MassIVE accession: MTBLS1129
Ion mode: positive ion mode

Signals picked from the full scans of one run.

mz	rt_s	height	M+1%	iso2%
388.949	172	3.8e3	-	-
638.315	172	3.6e3	83	-
537.913	172	3.4e3	-	-
525.605	172	3.3e3	-	-
365.921	172	3.2e3	-	-
804.368	173	1.9e4	84	-
403.443	173	1.2e4	-	-
531.257	173	1.1e4	111	-
796.386	173	1.1e4	99	-
412.175	173	1.1e4	45	-
360.186	173	1.1e4	52	-
398.696	173	1.1e4	65	-
398.942	173	9.9e3	43	-
663.332	173	9.2e3	60	-
412.425	173	9.1e3	-	-
823.335	173	8.7e3	81	-
539.779	173	8.3e3	45	-
815.353	173	6.4e3	89	-
416.227	173	6.0e3	-	-
487.557	173	5.9e3	72	-
543.906	173	5.9e3	105	-
541.904	173	5.7e3	-	-
406.683	173	5.1e3	-	-
594.803	173	4.8e3	32	-
531.790	173	4.7e3	-	-
408.430	173	4.7e3	-	-
478.987	173	3.8e3	-	-
388.698	173	3.5e3	-	-
541.568	173	3.2e3	57	-
680.855	173	3.2e3	-	-
892.423	173	3.1e3	-	-
322.351	173	1.4e4	-	-
796.380	173	9.6e3	116	-
442.557	173	9.1e3	82	-
394.454	173	6.2e3	-	-
322.752	173	6.2e3	-	-
452.280	173	4.7e3	43	-
406.936	173	3.7e3	-	-
322.553	173	1.2e4	-	-
577.549	173	5.2e3	-	-
562.626	174	5.5e3	-	-
577.307	174	4.2e3	76	-
407.708	174	8.1e3	-	-
513.601	174	3.4e3	83	-
681.376	174	3.3e3	91	-
520.332	174	1.9e4	-	-
525.287	174	1.2e4	-	-
407.456	174	8.6e3	44	-
462.743	174	7.4e3	43	-
542.938	174	5.1e3	101	-
445.005	174	5.0e3	-	-
445.256	175	5.7e3	-	-
584.044	175	3.7e3	-	-
553.325	175	3.6e3	58	-
445.514	175	3.3e3	-	-
272.933	175	7.1e3	-	-
236.999	175	4.1e3	-	-
298.040	175	3.7e3	-	-
169.046	175	3.2e3	-	-
583.796	175	6.1e3	46	-
592.637	175	3.9e3	85	-
873.464	176	1.6e4	37	-
437.238	176	1.4e4	41	-
456.211	176	1.3e4	45	-
471.262	176	1.1e4	-	-
304.476	176	8.3e3	54	-
627.674	176	4.9e3	85	-
394.860	176	3.5e3	48	-
573.318	176	3.1e3	-	-
471.009	176	9.2e3	52	-
477.916	176	7.7e3	81	-
389.198	176	5.7e3	58	-
483.760	176	4.8e3	68	-
331.651	176	3.3e3	35	-
532.619	176	1.9e4	93	-
541.286	176	9.4e3	55	-
257.979	176	4.3e3	-	-
591.284	176	4.0e3	57	-
605.355	177	4.3e3	-	-
633.821	177	3.6e3	107	-
400.241	177	2.2e4	72	-
610.847	177	1.4e4	62	-
434.220	177	1.1e4	-	-
514.803	177	9.0e3	63	-
473.509	177	5.5e3	73	-
634.070	177	5.1e3	-	-
441.270	177	5.0e3	26	-
618.821	177	5.0e3	-	-
528.789	177	3.1e3	-	-
460.860	177	2.1e4	68	-
345.897	177	1.5e4	31	-
433.967	177	1.1e4	-	-
346.149	177	1.1e4	-	-
598.777	177	8.1e3	56	-
412.881	177	7.3e3	71	-
690.785	177	6.9e3	90	-
442.537	177	6.4e3	84	-
626.803	177	6.1e3	68	-
563.274	177	5.8e3	51	-
448.430	177	4.0e3	57	-
709.758	177	3.5e3	64	-
455.536	177	3.4e3	82	-
578.282	178	6.0e3	-	-
571.330	178	4.8e3	49	-
621.835	178	3.8e3	77	-
682.798	178	3.4e3	101	-
126.993	178	3.6e3	-	-
564.357	178	1.5e4	-	-
606.842	178	4.6e3	-	-
381.845	179	9.4e3	58	-
569.308	179	7.9e3	26	-
442.759	179	3.3e3	-	-
884.518	179	3.1e3	47	-
255.945	179	1.3e4	-	-
272.936	179	7.3e3	-	-
498.021	179	6.1e3	-	-
497.774	179	5.3e3	73	-
621.646	179	4.5e3	122	-
957.029	179	3.2e3	-	-
459.983	179	1.9e4	-	-
405.526	179	1.4e4	58	-
624.620	179	7.9e3	96	-
917.442	179	5.5e3	99	-
578.617	179	5.2e3	-	-
648.331	179	4.9e3	69	-
956.747	179	4.3e3	-	-
956.598	179	4.2e3	-	-
441.794	179	3.8e3	-	-
576.289	179	3.7e3	-	-
375.174	179	3.5e3	-	-
468.966	180	1.3e4	-	-
468.718	180	1.2e4	57	-
607.789	180	3.6e3	63	-
437.253	180	1.3e4	10	-
664.662	180	1.1e4	101	-
436.752	180	1.1e4	26	-
654.866	180	6.9e3	74	-
375.378	180	3.7e3	-	-
436.914	180	7.9e3	-	-
432.225	180	5.5e3	45	-
432.475	180	5.1e3	-	-
524.783	180	3.4e3	60	-
576.802	181	3.6e3	83	-
151.035	181	8.9e3	-	-
280.097	181	6.3e3	-	-
216.951	181	3.9e3	-	-
541.285	181	1.2e4	62	-
272.933	181	7.7e3	-	-
333.829	181	4.5e3	-	-
352.834	181	3.7e3	-	-
456.677	182	7.8e3	49	-
874.397	182	7.0e3	38	-
783.851	182	1.0e4	88	-
608.383	182	1.0e4	26	-
613.340	182	5.6e3	-	-
535.556	182	5.1e3	83	-
437.702	182	4.8e3	41	-
239.966	182	6.8e3	-	-
830.421	182	6.5e3	80	-
566.598	182	5.7e3	83	-
390.549	182	5.0e3	67	-
548.276	182	4.9e3	-	-
425.200	182	4.8e3	47	-
425.452	182	4.8e3	-	-
483.250	182	3.2e3	-	-
274.137	183	1.4e4	36	-
547.772	183	4.4e3	-	-
547.265	183	3.3e3	-	-
665.346	183	5.4e3	41	-
400.196	183	4.9e3	-	-
930.150	183	3.9e3	-	-
520.271	183	1.7e4	80	-
930.438	183	4.3e3	-	-
532.914	183	3.7e3	-	-
498.504	183	3.2e3	-	-
126.990	184	4.1e3	-	-
457.262	184	3.8e3	-	-
779.893	184	3.8e3	106	-
457.007	184	3.8e3	56	-
533.255	184	3.1e3	-	-
540.040	184	9.1e3	34	-
524.939	184	6.9e3	72	-
327.146	184	6.3e3	-	-
539.790	184	7.1e3	81	-
615.330	184	6.9e3	31	-
505.767	185	1.6e4	48	-
493.883	185	1.5e4	80	-
370.914	185	1.1e4	-	-
558.277	185	7.0e3	84	-
817.934	185	5.1e3	91	-
588.871	185	4.9e3	70	-
598.775	185	4.1e3	84	-
506.531	185	4.1e3	-	-
370.666	185	1.2e4	30	-
662.805	185	8.3e3	84	-
475.561	185	6.5e3	71	-
484.245	185	5.6e3	62	-
740.318	185	5.1e3	85	-
536.251	185	4.3e3	-	-
627.646	185	9.0e3	91	-
491.258	185	7.2e3	70	-
736.388	185	3.2e3	-	-
556.990	185	1.0e4	93	-
652.409	185	5.8e3	31	-
736.877	185	4.4e3	63	-
539.276	186	3.9e3	94	-
326.067	186	3.4e3	-	-
423.572	186	7.0e3	74	-
442.756	186	6.3e3	45	-
459.747	186	3.7e3	58	-
634.855	186	3.2e3	-	-
443.009	186	5.8e3	-	-
406.863	186	3.9e3	74	-
443.264	186	3.7e3	-	-
243.206	187	1.3e4	15	-
548.050	187	8.8e3	-	-
547.799	187	8.3e3	74	-
486.586	187	6.9e3	-	-
726.840	187	4.4e3	54	-
730.392	187	4.0e3	24	-
498.231	187	3.3e3	70	-
498.482	187	3.3e3	-	-
651.320	187	1.4e4	92	-
326.826	187	2.3e4	50	-
680.359	187	1.2e4	-	-
940.512	187	1.1e4	53	-
470.984	187	5.9e3	-	-
481.748	187	4.7e3	73	-
231.910	187	4.7e3	-	-
472.274	188	6.8e3	-	-
489.733	188	1.4e4	72	-
912.501	188	4.8e3	48	-
935.989	188	3.7e3	-	-
936.275	188	3.6e3	-	-
936.132	188	3.5e3	-	-
936.418	188	3.3e3	-	-
963.138	188	3.5e3	-	-
696.441	188	3.5e3	-	-
504.603	188	3.3e3	47	-
273.166	189	1.2e4	17	-
962.712	189	7.3e3	-	-
962.568	189	6.9e3	-	-
962.855	189	6.3e3	-	-
726.339	189	6.1e3	101	-
475.728	189	5.3e3	48	-
963.001	189	5.3e3	-	-
962.429	189	4.5e3	-	-
545.256	189	1.3e4	-	-
545.004	189	9.5e3	92	-
713.423	189	4.9e3	-	-
545.758	189	4.0e3	-	-
436.407	189	3.7e3	-	-
436.208	189	3.2e3	-	-
173.080	189	3.4e3	-	-
229.139	190	1.3e4	12	-
217.107	190	6.9e3	-	-
260.185	190	6.2e3	-	-
791.859	190	6.2e3	84	-
528.246	190	4.9e3	69	-
919.280	190	4.4e3	-	-
558.639	190	3.1e3	91	-
394.197	190	5.7e3	24	-
919.132	190	5.4e3	-	-
918.989	190	4.9e3	-	-
460.252	190	4.4e3	-	-
584.945	190	4.2e3	87	-
600.003	190	3.9e3	88	-
919.268	190	3.7e3	-	-
918.844	190	3.6e3	-	-
876.912	190	3.9e3	78	-
610.515	190	3.5e3	-	-
904.693	190	3.5e3	-	-
610.720	190	3.3e3	-	-
241.105	191	1.5e4	-	-
569.274	191	5.9e3	80	-
619.281	191	4.1e3	-	-
638.261	191	3.8e3	68	-
612.881	191	7.9e3	64	-
257.975	191	4.2e3	-	-
229.142	191	1.0e4	-	-
564.793	192	3.2e3	47	-
574.312	192	7.8e3	-	-
574.057	192	5.7e3	76	-
765.078	192	3.3e3	150	-
626.855	192	5.5e3	71	-
608.621	192	4.1e3	89	-
503.784	193	9.3e3	31	-
503.537	193	8.3e3	64	-
188.069	193	3.7e3	-	-
671.043	193	3.7e3	87	-
671.370	193	3.2e3	-	-
239.966	193	6.8e3	-	-
271.114	193	4.1e3	-	-
257.979	193	3.9e3	-	-
682.853	193	3.5e3	52	-
576.070	194	9.8e3	100	-
560.971	194	3.6e3	115	-
431.708	194	1.6e4	46	-
255.942	194	1.2e4	-	-
576.317	194	1.1e4	35	-
689.901	194	9.2e3	72	-
791.422	194	8.2e3	60	-
633.740	194	5.3e3	-	-
791.169	194	4.8e3	141	-
633.137	194	4.6e3	-	-
709.863	194	4.4e3	60	-
767.755	194	3.1e3	118	-
633.538	195	7.2e3	-	-
626.837	195	3.7e3	58	-
709.872	195	3.5e3	76	-
645.594	195	7.9e3	41	-
860.463	195	4.0e3	-	-
218.974	195	3.5e3	-	-
860.787	195	3.2e3	-	-
633.339	195	1.2e4	42	-
215.050	195	7.1e3	-	-
169.044	195	3.6e3	-	-
339.047	196	9.9e3	16	-
641.322	196	8.2e3	67	-
450.040	196	7.2e3	18	-
645.345	196	5.6e3	110	-
472.021	196	4.0e3	-	-
622.347	196	2.1e4	67	-
259.203	196	1.9e4	-	-
427.884	196	9.2e3	68	-
676.601	197	4.1e3	-	-
553.780	197	7.6e3	-	-
553.530	197	6.2e3	80	-
273.955	197	4.2e3	-	-
203.063	197	8.8e3	13	-
737.701	197	3.5e3	103	-
631.337	197	3.2e3	-	-
677.325	198	5.4e3	63	-
406.654	198	2.4e4	34	-
299.110	198	1.8e4	-	-
126.989	198	4.3e3	-	-
596.329	198	3.6e3	107	-
398.666	198	3.6e3	-	-
147.035	198	3.5e3	-	-
557.305	198	7.9e3	83	-
425.625	198	5.8e3	-	-
774.349	198	5.0e3	-	-
732.387	198	4.0e3	-	-
528.721	198	3.9e3	-	-
512.765	198	3.7e3	-	-
643.256	198	3.5e3	-	-
796.331	198	3.2e3	-	-
645.659	199	3.6e3	110	-
285.131	199	1.2e4	-	-
996.713	199	6.0e3	-	-
575.988	199	3.3e3	113	-
185.114	200	2.2e4	-	-
846.174	200	2.1e4	-	-
766.779	200	1.7e4	-	-
743.393	200	9.5e3	128	-
830.847	200	7.9e3	-	-
952.521	200	7.1e3	-	-
247.083	200	6.0e3	-	-
752.399	200	4.5e3	57	-
996.810	200	3.7e3	-	-
659.985	200	3.5e3	-	-
781.414	200	3.3e3	115	-
830.595	200	1.7e4	-	-
769.519	200	1.6e4	-	-
650.983	200	1.6e4	-	-
939.850	200	1.5e4	-	-
651.134	200	1.3e4	-	-
846.368	200	1.2e4	-	-
939.736	200	1.1e4	117	-
830.760	200	1.1e4	-	-
664.747	200	8.1e3	-	-
769.700	200	8.0e3	-	-
712.297	200	7.8e3	-	-
939.628	200	7.4e3	-	-
651.289	200	7.2e3	-	-
996.615	200	7.1e3	-	-
659.829	200	5.4e3	-	-
767.092	200	5.3e3	-	-
849.861	200	5.0e3	-	-
830.929	200	4.6e3	-	-
664.882	200	4.4e3	-	-
591.644	200	3.9e3	96	-
705.479	200	1.6e4	-	-
779.521	200	1.1e4	-	-
689.019	200	8.6e3	132	-
779.706	200	8.6e3	-	-
772.693	200	4.9e3	-	-
611.975	200	3.7e3	-	-
763.041	200	3.5e3	91	-
767.162	200	3.4e3	-	-
846.270	201	1.8e4	-	-
996.512	201	6.8e3	-	-
952.407	201	4.9e3	-	-
772.875	201	3.5e3	-	-
612.318	201	3.3e3	-	-
713.947	201	3.3e3	-	-
952.634	201	6.5e3	-	-
603.287	201	4.1e3	67	-
599.825	201	3.1e3	71	-
939.961	201	1.5e4	-	-
